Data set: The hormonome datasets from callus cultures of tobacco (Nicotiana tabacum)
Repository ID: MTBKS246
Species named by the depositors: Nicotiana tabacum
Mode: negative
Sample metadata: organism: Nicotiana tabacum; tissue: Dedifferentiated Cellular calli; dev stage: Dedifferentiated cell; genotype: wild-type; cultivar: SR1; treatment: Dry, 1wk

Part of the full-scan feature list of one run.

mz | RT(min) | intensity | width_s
269.115 | 13.67 | 1.5e3 | 7
263.165 | 13.68 | 7.9e2 | 2
269.082 | 13.68 | 1.8e3 | 5
263.105 | 13.69 | 3.2e3 | 13
263.041 | 13.70 | 2.2e3 | 23
269.067 | 13.72 | 1.3e3 | 2
263.077 | 13.73 | 1.2e5 | 6
269.249 | 13.74 | 9.5e2 | 3
263.069 | 13.78 | 1.4e3 | 6
269.067 | 13.83 | 2.2e3 | 7
269.249 | 13.83 | 1.2e3 | 3
263.140 | 13.83 | 1.6e3 | 12
262.935 | 13.86 | 2.0e3 | 4
269.082 | 13.86 | 7.1e3 | 6
263.070 | 13.91 | 1.2e3 | 3
263.035 | 13.91 | 1.2e3 | 4
263.093 | 13.96 | 2.3e4 | 14
269.140 | 13.97 | 5.7e5 | 6
263.035 | 14.03 | 1.7e3 | 4
263.069 | 14.04 | 1.3e3 | 6
268.999 | 14.06 | 9.8e3 | 6
262.935 | 14.07 | 1.5e3 | 4
263.150 | 14.08 | 1.7e4 | 12
269.005 | 14.11 | 1.1e3 | 2
262.935 | 14.13 | 1.1e3 | 3
263.035 | 14.15 | 1.8e3 | 4
268.980 | 14.18 | 1.3e3 | 2
269.249 | 14.20 | 1.4e3 | 3
262.935 | 14.21 | 1.2e3 | 4
269.176 | 14.26 | 1.2e5 | 7
269.082 | 14.32 | 1.6e3 | 11
263.069 | 14.33 | 1.3e3 | 5
269.017 | 14.34 | 1.7e3 | 5
269.025 | 14.35 | 1.1e3 | 4
262.934 | 14.35 | 1.3e3 | 5
269.006 | 14.37 | 1.3e3 | 8
269.077 | 14.41 | 1.6e3 | 2
269.249 | 14.41 | 1.4e3 | 3
263.006 | 14.42 | 1.8e4 | 6
268.999 | 14.42 | 2.0e3 | 10
263.041 | 14.44 | 2.1e3 | 6
214.063 | 14.52 | 1.5e3 | 5
209.014 | 14.54 | 1.5e3 | 4
214.153 | 14.57 | 1.1e3 | 2
214.117 | 14.60 | 4.1e4 | 6
214.111 | 14.64 | 8.5e2 | 2
209.056 | 14.65 | 1.7e3 | 14
209.155 | 14.66 | 9.1e2 | 3
214.145 | 14.68 | 5.1e4 | 8
209.082 | 14.70 | 3.1e4 | 11
214.072 | 14.71 | 1.2e3 | 6
209.014 | 14.74 | 1.4e3 | 11
214.153 | 14.75 | 1.4e3 | 2
214.109 | 14.78 | 3.4e3 | 10
209.067 | 14.78 | 1.0e4 | 149
214.003 | 14.79 | 1.6e3 | 12
209.021 | 14.82 | 8.7e2 | 3
214.150 | 14.85 | 2.9e3 | 8
208.985 | 14.87 | 1.6e3 | 24
209.101 | 14.89 | 2.9e3 | 7
214.080 | 14.96 | 1.0e3 | 4
208.985 | 14.97 | 1.6e3 | 14
214.063 | 15.00 | 1.4e3 | 11
214.003 | 15.08 | 1.9e3 | 10
209.082 | 15.08 | 3.4e4 | 10
214.063 | 15.11 | 1.2e3 | 2
209.155 | 15.13 | 2.4e3 | 6
214.117 | 15.16 | 1.3e4 | 7
214.149 | 15.18 | 1.1e6 | 7
209.119 | 15.22 | 4.5e4 | 8
209.155 | 15.33 | 3.0e3 | 6
209.056 | 15.36 | 1.4e3 | 3
209.014 | 15.36 | 1.0e3 | 5
214.063 | 15.36 | 1.7e3 | 12
214.088 | 15.40 | 1.9e4 | 8
209.013 | 15.50 | 1.4e3 | 9
209.059 | 15.59 | 2.8e3 | 6
214.081 | 15.60 | 8.6e2 | 3
214.063 | 15.61 | 1.5e3 | 6
208.985 | 15.63 | 2.1e3 | 42
214.003 | 15.63 | 1.9e3 | 12
214.072 | 15.64 | 9.6e2 | 8
209.020 | 15.74 | 7.0e2 | 5
214.003 | 15.77 | 1.6e3 | 4
214.063 | 15.79 | 1.5e3 | 10
209.013 | 15.80 | 1.7e3 | 14
209.101 | 15.91 | 3.9e4 | 8
214.063 | 15.93 | 1.4e3 | 4
214.150 | 15.96 | 9.1e2 | 5
209.020 | 15.96 | 7.0e2 | 3
214.072 | 15.98 | 1.1e3 | 4
214.003 | 15.99 | 1.4e3 | 5
214.182 | 16.01 | 1.6e3 | 4
214.150 | 16.04 | 9.4e2 | 3
214.003 | 16.07 | 1.6e3 | 6
209.082 | 16.12 | 2.1e5 | 7
209.101 | 16.12 | 1.1e5 | 8
214.063 | 16.13 | 1.7e3 | 14
214.088 | 16.14 | 6.5e2 | 3
214.072 | 16.15 | 1.0e3 | 9
